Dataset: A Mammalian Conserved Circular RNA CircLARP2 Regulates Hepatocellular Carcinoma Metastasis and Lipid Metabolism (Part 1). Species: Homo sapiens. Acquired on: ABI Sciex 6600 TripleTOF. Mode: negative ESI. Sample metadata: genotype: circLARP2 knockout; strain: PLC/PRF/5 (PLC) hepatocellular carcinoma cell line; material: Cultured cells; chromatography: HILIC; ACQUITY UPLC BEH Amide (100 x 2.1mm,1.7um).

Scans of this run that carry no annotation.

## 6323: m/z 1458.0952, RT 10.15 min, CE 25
m/z (Th)  INTENSITY
140.0116  5
217.8320  3
279.2340  100
279.2677  6
281.2498  57
281.2828  6
310.1140  3
425.9863  3
472.3384  3
478.2957  5
740.5269  48
741.5323  4
1039.1268  4

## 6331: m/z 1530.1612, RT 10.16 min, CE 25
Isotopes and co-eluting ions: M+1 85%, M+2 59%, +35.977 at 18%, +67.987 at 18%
m/z (Th)  INTENSITY
78.9583  5
82.7311  4
82.8635  4
200.0658  4
253.2182  100
255.2348  5
259.2424  6
279.2338  10
283.2692  7
301.2176  5
301.9503  9
303.2339  88
303.2690  6
327.2349  14
390.6287  5
466.3326  18
702.5473  72
725.5192  7
726.5491  5
752.5622  75
753.5673  6
812.5615  11

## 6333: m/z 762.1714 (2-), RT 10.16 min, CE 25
m/z (Th)  INTENSITY
253.2181  99
448.3225  2
466.3324  7
702.5470  100

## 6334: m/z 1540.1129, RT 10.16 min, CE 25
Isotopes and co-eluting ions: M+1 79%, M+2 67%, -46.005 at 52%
m/z (Th)  INTENSITY
84.9898  6
107.3051  6
115.8950  7
128.2941  6
229.1977  8
249.2555  6
283.2429  33
301.9757  8
327.2339  100
444.2910  10
462.3020  27
746.5165  10
772.5311  64
773.5263  8

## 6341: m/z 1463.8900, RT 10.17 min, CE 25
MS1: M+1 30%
m/z (Th)  INTENSITY
87.0079  51
100.0402  11
113.0234  12
119.0340  12
142.0517  10
247.7933  9
253.2175  13
266.0977  10
279.2325  15
283.2437  39
290.0890  100
291.0937  11
301.9016  39
303.2339  32
327.2342  94
436.2854  35
454.8586  10
702.5471  13
746.5158  69
748.5266  11
1161.4838  11
1463.8804  36

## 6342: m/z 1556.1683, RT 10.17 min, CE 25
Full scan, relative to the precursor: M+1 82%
m/z (Th)  INTENSITY
96.4685  6
253.2184  100
279.2351  13
280.2336  6
283.2430  7
301.2172  7
303.2338  71
327.2347  18
329.2487  24
368.8684  7
384.0840  6
385.5728  6
385.6728  6
466.3334  12
702.5487  46
728.5651  18
746.5163  8
752.5590  31
772.5349  16
778.5820  48
788.9236  7
1053.5820  7

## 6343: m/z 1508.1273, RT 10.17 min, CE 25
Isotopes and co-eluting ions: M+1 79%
m/z (Th)  INTENSITY
140.0111  7
160.4584  6
213.8451  21
253.2180  100
254.2215  19
255.2331  23
267.2351  32
279.2336  85
281.2497  55
283.2660  17
301.2174  42
302.2211  8
303.2336  16
354.6964  9
411.4037  7
702.5499  33
703.5536  11
729.5745  8
730.5399  35
740.5286  36
764.5310  22
1309.9172  7

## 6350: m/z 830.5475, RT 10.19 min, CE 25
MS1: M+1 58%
m/z (Th)  INTENSITY
100.9509  2
112.9850  100
255.2346  16
256.2375  10
279.2345  33
280.2377  27
281.2483  24
282.2527  21
283.2555  10
305.2502  16
306.2526  13
307.2594  8
507.3305  3
618.5863  3
742.7725  3
769.5577  5
770.5666  34

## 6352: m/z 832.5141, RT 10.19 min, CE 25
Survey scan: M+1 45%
m/z (Th)  INTENSITY
112.9846  24
141.8310  6
257.2289  22
281.2488  7
283.2649  44
301.2182  100
303.2341  10
329.2503  12
480.3141  14
515.5608  6
539.4941  5
716.8738  5
751.6989  6
764.5319  50
772.5828  6

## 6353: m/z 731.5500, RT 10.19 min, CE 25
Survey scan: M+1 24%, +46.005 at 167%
m/z (Th)  INTENSITY
168.0433  6
241.2172  7
242.2221  4
253.2184  26
254.2216  21
255.2338  45
256.2372  30
267.2339  100
268.2374  69
269.2497  6
270.2541  5
281.2500  13
282.2524  12
480.3130  4
481.3188  3
731.5463  31

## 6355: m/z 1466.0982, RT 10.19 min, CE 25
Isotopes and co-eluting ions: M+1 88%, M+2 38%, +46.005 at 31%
m/z (Th)  INTENSITY
253.2184  31
283.2429  49
290.0924  17
303.2345  39
327.2346  100
328.2409  16
438.3026  28
688.5292  28
702.5538  18
722.5159  21
748.5296  87

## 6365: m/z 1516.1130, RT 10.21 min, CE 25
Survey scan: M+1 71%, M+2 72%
m/z (Th)  INTENSITY
88.6385  11
110.7165  11
146.6657  11
154.9624  11
164.4024  10
180.5667  12
182.9376  13
209.4983  11
283.2438  33
287.4906  11
303.2342  100
327.2355  90
328.2387  12
438.3004  16
643.1585  11
651.1848  11
722.5030  14
748.5323  59
772.5260  17
794.0397  13
906.1720  14
1243.8070  12

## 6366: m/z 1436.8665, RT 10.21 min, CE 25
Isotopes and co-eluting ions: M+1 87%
m/z (Th)  INTENSITY
87.0081  62
149.8813  16
290.0896  100
366.4174  17
1436.8640  28

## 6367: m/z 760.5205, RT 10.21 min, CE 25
m/z (Th)  INTENSITY
253.2182  100
255.2346  3
446.3061  3
464.3163  7
673.4827  2
700.5319  29

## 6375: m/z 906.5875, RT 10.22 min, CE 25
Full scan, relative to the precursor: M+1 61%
m/z (Th)  INTENSITY
91.9273  3
112.9849  100
291.8092  3
431.4461  3
780.1290  4

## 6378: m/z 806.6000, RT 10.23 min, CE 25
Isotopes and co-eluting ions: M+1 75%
m/z (Th)  INTENSITY
89.0239  4
155.9921  2
179.0817  3
225.2234  4
255.2321  4
267.2344  3
271.2289  100
281.2493  11
282.2534  3
295.2657  5
301.2169  3
303.2342  7
329.2517  12
330.2554  14
331.2559  8
337.1620  3
490.9290  2
525.6398  3
539.0667  3
567.9854  3
746.5740  17
806.5906  8

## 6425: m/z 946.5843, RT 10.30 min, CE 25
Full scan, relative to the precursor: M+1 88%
m/z (Th)  INTENSITY
112.9850  100
130.9333  5
174.9560  10
204.0324  5
254.9355  6
407.2971  5
577.0397  6
888.5801  6

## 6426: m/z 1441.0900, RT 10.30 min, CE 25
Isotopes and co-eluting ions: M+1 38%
m/z (Th)  INTENSITY
78.9586  2
140.0123  3
205.1967  3
216.0756  3
217.1293  3
227.2018  2
253.2195  7
259.2438  6
260.2455  3
303.2340  100
304.2373  35
418.2747  5
436.2851  14
437.2905  5
508.5699  3
672.4940  3
722.5178  36
723.5178  34

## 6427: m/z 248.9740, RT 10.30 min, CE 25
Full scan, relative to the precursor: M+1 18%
m/z (Th)  INTENSITY
146.0939  1
248.9742  100

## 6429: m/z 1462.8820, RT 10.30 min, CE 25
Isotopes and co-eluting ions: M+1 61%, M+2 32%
m/z (Th)  INTENSITY
87.0077  78
114.8589  41
246.1991  32
290.0885  100
301.9536  55
423.3999  28
599.4572  32
809.6202  32
968.6752  34

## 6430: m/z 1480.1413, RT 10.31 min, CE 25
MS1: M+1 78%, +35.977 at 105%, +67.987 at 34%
m/z (Th)  INTENSITY
171.1773  7
243.1026  7
253.2178  100
301.9024  23
303.2343  23
466.3317  9
702.5471  71

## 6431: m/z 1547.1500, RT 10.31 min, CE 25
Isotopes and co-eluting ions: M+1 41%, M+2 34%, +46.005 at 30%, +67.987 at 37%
m/z (Th)  INTENSITY
77.2873  18
101.3505  19
106.7622  21
110.0757  19
111.9178  22
130.1566  19
165.5600  18
185.1882  17
187.7012  23
253.2190  100
255.2337  40
305.2498  95
306.2538  42
355.6022  19
702.5457  53
703.5577  29
768.5613  46
769.5645  49
947.1834  21
984.4744  25
1097.2112  21
1226.0809  22

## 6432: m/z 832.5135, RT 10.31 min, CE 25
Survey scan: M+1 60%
m/z (Th)  INTENSITY
112.9851  100
255.2337  46
279.2357  41
281.2482  33
283.2644  64
301.2199  100
306.2558  57
307.2574  53
329.2489  93
502.7487  41
764.5333  75
772.5798  48

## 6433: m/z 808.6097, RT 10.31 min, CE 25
m/z (Th)  INTENSITY
253.2186  46
255.2338  100
271.2291  15
272.2324  12
279.2346  89
281.2490  54
305.2507  88
316.9292  10
702.5460  16
740.5268  50
748.5864  54

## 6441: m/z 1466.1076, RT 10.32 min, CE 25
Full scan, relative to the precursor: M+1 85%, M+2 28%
m/z (Th)  INTENSITY
140.0112  4
150.1378  2
205.1969  3
253.2184  13
259.2434  6
281.2498  3
303.2340  100
304.2380  8
305.2454  3
329.2508  11
418.2763  3
419.9396  2
436.2851  17
586.2109  2
672.5026  4
722.5170  35
723.5173  3
724.5306  3
748.5320  9
869.4505  3
914.6254  2
1386.4453  3

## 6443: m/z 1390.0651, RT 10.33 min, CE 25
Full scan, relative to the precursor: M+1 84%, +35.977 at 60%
m/z (Th)  INTENSITY
120.1519  3
227.2015  9
237.9395  4
253.2182  100
436.2856  6
561.9418  4
672.5023  37

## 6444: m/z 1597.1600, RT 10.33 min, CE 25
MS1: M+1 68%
m/z (Th)  INTENSITY
86.3289  38
104.8669  39
117.9697  39
180.0087  40
217.8370  42
253.2191  85
294.7939  49
298.8428  42
305.2572  46
327.2355  64
328.2414  60
702.5460  60
703.5615  100
818.5677  53
819.5824  70

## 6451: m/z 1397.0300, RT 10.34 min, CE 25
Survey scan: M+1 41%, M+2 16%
m/z (Th)  INTENSITY
203.1917  3
253.2185  79
254.2226  19
259.2443  7
303.2340  100
304.2370  31
420.7148  4
436.2841  18
437.2924  10
518.1419  4
538.9775  4
672.5007  21
673.5046  17
722.5163  26
723.5186  27

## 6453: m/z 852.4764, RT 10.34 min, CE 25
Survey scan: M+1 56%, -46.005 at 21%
m/z (Th)  INTENSITY
164.9275  8
202.8254  5
223.9645  13
233.7369  5
275.0262  5
303.2346  43
329.2500  5
433.1942  30
520.2390  74
792.5864  10
852.4754  100

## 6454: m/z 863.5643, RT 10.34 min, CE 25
m/z (Th)  INTENSITY
78.9580  7
152.9956  14
223.0022  9
241.0125  31
255.2333  8
281.2493  22
283.2658  24
297.0396  4
309.2805  10
311.2751  9
312.2795  6
329.2507  6
355.2660  58
355.3135  4
356.2691  49
419.2595  13
447.3126  4
464.3172  8
465.3201  7
581.3109  10
803.5809  52
863.5695  100

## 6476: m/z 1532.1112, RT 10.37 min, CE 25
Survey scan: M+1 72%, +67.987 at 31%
m/z (Th)  INTENSITY
113.4429  3
120.7280  3
147.3358  2
167.2702  2
253.2188  15
259.2443  6
279.2344  6
303.2343  100
304.2372  3
329.2497  29
382.8845  3
418.2749  7
436.2847  15
620.2603  3
698.5131  3
722.5146  38
728.5631  7
748.5325  17
907.4330  3

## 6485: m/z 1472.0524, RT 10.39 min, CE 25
m/z (Th)  INTENSITY
78.9583  3
140.0118  3
196.0380  2
259.2442  5
285.2614  4
303.2340  100
304.2399  3
329.2499  53
418.2748  6
436.2843  16
462.3018  3
722.5163  33
748.5323  37

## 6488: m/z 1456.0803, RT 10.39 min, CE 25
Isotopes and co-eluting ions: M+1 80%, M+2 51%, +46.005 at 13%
m/z (Th)  INTENSITY
253.2188  4
259.2437  6
303.2341  100
304.2378  3
418.2776  4
436.2849  14
722.5166  41
723.5221  2

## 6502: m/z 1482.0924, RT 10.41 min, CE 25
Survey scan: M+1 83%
m/z (Th)  INTENSITY
78.9582  3
140.0113  4
241.2171  3
253.2186  5
255.2326  5
259.2443  6
285.2597  6
303.2340  100
304.2369  3
329.2499  91
330.2539  3
418.2770  6
436.2848  16
444.2892  2
462.3017  7
688.5330  3
718.5411  3
722.5173  22
748.5318  75
749.5391  4

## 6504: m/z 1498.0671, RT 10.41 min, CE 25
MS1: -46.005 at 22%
m/z (Th)  INTENSITY
78.9584  3
140.0123  3
255.2354  3
256.2363  3
259.2440  5
281.2496  4
285.2611  8
286.8258  3
301.9041  5
303.2340  63
304.2375  2
305.2500  4
329.2499  100
330.2541  3
418.2749  4
436.2833  12
462.3013  8
655.6697  3
748.5323  64
766.5593  3
867.6945  3

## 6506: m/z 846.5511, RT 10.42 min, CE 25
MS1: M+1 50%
m/z (Th)  INTENSITY
112.9850  100
281.2499  15
329.2478  3
357.2806  11
589.9632  3

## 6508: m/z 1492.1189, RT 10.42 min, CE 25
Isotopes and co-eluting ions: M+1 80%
m/z (Th)  INTENSITY
90.0159  5
185.0813  5
253.2186  7
259.2438  7
303.2343  100
304.2377  8
327.2346  10
329.2505  79
418.2744  8
436.2839  16
462.3029  8
722.5177  19
723.5343  5
728.5767  5
748.5344  64
749.5299  6
761.5367  6
885.3766  5
966.9524  5
1066.6096  5
1304.2428  6
1385.5641  7

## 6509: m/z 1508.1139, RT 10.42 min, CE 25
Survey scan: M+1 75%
m/z (Th)  INTENSITY
78.9583  5
140.0117  3
241.2189  4
253.2189  8
255.2333  6
281.2495  3
285.2596  8
303.2341  63
327.2361  3
329.2499  100
330.2538  2
418.2721  4
436.2863  14
444.2886  3
462.2993  10
647.4679  2
715.5789  7
716.5844  4
748.5326  72
749.5400  3
774.5428  9
1338.1300  2

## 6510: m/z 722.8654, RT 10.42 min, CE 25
m/z (Th)  INTENSITY
140.0112  2
259.2437  8
303.2341  100
304.2375  13
418.2748  5
436.2851  14

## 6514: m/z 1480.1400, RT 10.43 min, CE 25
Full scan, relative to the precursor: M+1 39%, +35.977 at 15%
m/z (Th)  INTENSITY
259.2449  6
267.2322  6
285.2600  7
303.2338  84
304.2378  33
327.2319  5
329.2499  100
330.2536  42
418.2737  6
436.2851  14
437.2849  5
462.3023  13
605.0090  4
715.5801  12
716.5745  12
748.5331  71
749.5336  65

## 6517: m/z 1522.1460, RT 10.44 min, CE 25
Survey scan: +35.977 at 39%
m/z (Th)  INTENSITY
93.9018  6
105.0950  7
148.1709  7
253.2184  30
255.2337  100
279.2345  46
281.2495  21
303.2347  22
304.2383  12
327.2358  17
328.2453  9
329.2497  18
412.0944  7
702.5439  17
718.5413  45
728.5661  34
744.5567  21
748.5255  8
749.5353  10
1061.4907  8
1277.5475  8

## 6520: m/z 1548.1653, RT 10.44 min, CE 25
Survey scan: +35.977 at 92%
m/z (Th)  INTENSITY
93.8571  8
94.2856  8
126.4576  8
253.2187  14
255.2333  100
279.2342  95
281.2497  32
301.9002  24
303.2349  12
305.2509  10
305.9236  10
306.2563  10
329.2489  11
476.4981  10
645.0239  9
716.5789  12
718.5439  36
728.5646  43
744.5580  43
754.5771  24
965.8767  9
1008.1465  11

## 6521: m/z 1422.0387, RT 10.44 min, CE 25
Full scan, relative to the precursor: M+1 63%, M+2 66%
m/z (Th)  INTENSITY
93.9643  18
118.0052  18
253.2182  100
268.7028  21
303.2333  51
329.2501  45
584.1478  21
748.5296  37

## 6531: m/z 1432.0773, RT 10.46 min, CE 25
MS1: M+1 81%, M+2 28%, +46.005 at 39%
m/z (Th)  INTENSITY
77.9826  2
253.2181  100
436.2847  3
672.5024  20
698.5144  18
1058.0231  3

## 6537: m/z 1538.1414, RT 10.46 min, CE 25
m/z (Th)  INTENSITY
168.0427  3
227.2020  4
255.2338  100
281.2496  35
480.3127  5
716.5828  4
717.5884  3
718.5425  40
744.5582  42
778.5543  3
804.5773  2

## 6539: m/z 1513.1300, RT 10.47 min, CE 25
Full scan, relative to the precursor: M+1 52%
m/z (Th)  INTENSITY
168.0425  3
227.2020  5
252.1924  2
255.2338  100
256.2369  24
269.2508  5
301.9039  2
303.2347  12
304.2375  4
480.3080  4
524.5409  2
528.5973  2
538.3200  2
718.5410  47
719.5474  41
719.6847  4
752.5380  2
779.5573  4

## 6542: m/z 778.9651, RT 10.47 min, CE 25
m/z (Th)  INTENSITY
168.0428  3
227.2024  4
255.2338  100
256.2371  11
480.3121  4
718.5427  19
719.5457  9

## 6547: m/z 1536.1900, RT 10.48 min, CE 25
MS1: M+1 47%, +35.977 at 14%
m/z (Th)  INTENSITY
78.9581  7
168.0428  12
253.2183  2
255.2338  14
256.2383  3
281.2498  14
282.2531  3
329.2499  11
330.2531  6
715.5790  100
716.5823  89
744.5550  8
745.5673  6
774.5560  2
775.5615  4
776.5755  3

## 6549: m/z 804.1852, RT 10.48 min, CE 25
m/z (Th)  INTENSITY
168.0437  3
255.2338  89
281.2496  100
480.3121  4
506.3296  4
744.5581  59

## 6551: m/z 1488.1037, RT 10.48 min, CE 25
m/z (Th)  INTENSITY
200.1281  4
215.0691  3
253.2185  7
267.2337  100
280.2686  3
281.2149  4
281.2498  78
422.3579  4
728.5269  62
1155.0682  4
1378.2954  4

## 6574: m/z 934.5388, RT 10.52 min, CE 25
m/z (Th)  INTENSITY
89.0236  43
101.0236  32
113.0238  21
119.0341  19
124.0690  3
131.0346  6
143.0350  10
146.9608  34
161.0451  15
174.9561  100
179.0560  27
283.2686  4
559.1711  4
564.5375  18
708.5816  9
726.5934  10
888.6463  79

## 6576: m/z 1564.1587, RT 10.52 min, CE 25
m/z (Th)  INTENSITY
168.0425  2
255.2338  54
281.2496  100
480.3120  5
744.5583  87
745.5647  3
804.5814  4

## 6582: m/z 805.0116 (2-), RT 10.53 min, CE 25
m/z (Th)  INTENSITY
168.0433  3
255.2338  49
256.2371  4
281.2497  100
282.2533  12
480.3117  5
744.5582  68
745.5621  27

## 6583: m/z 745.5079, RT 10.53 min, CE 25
m/z (Th)  INTENSITY
168.0429  5
224.0703  3
255.2339  55
256.2372  34
281.2497  100
282.2530  76
480.3121  3
481.3152  4

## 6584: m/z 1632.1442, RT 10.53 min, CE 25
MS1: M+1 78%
m/z (Th)  INTENSITY
85.5690  3
112.9849  100
115.5337  2
146.8054  3
172.7767  3
236.8631  3
255.2332  7
281.2502  13
301.9494  9
366.8911  3
744.5610  9
832.8596  3

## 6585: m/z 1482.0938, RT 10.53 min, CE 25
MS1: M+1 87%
m/z (Th)  INTENSITY
83.0437  4
126.1364  4
259.2440  5
268.3380  4
303.2338  100
418.2800  4
436.2861  14
722.5157  48

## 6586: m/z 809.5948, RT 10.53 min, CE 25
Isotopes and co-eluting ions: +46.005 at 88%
m/z (Th)  INTENSITY
106.9939  9
222.9403  8
255.2342  27
256.2368  45
257.2396  39
258.2435  17
281.2495  45
282.2540  100
283.2555  91
284.2594  46
285.2614  18
362.4156  9
473.5641  8
494.3748  11
748.5648  10
749.5693  75

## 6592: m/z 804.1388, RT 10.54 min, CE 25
m/z (Th)  INTENSITY
168.0431  3
255.2338  46
281.2497  100
480.3110  4
744.5583  36

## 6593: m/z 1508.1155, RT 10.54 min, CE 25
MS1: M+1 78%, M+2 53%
m/z (Th)  INTENSITY
105.0595  3
196.0380  3
241.2174  4
255.2335  5
256.2367  4
259.2438  7
281.2508  14
282.2539  4
285.2605  5
301.8989  6
303.2342  100
329.2499  53
418.2737  5
429.3671  3
436.2837  8
444.2894  5
462.3021  13
744.5680  3
745.5688  4
748.5319  79
994.3089  3
1215.6218  3

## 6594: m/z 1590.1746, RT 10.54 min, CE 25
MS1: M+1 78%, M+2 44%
m/z (Th)  INTENSITY
255.2337  18
281.2496  100
480.3119  2
506.3274  4
744.5581  35
770.5739  35
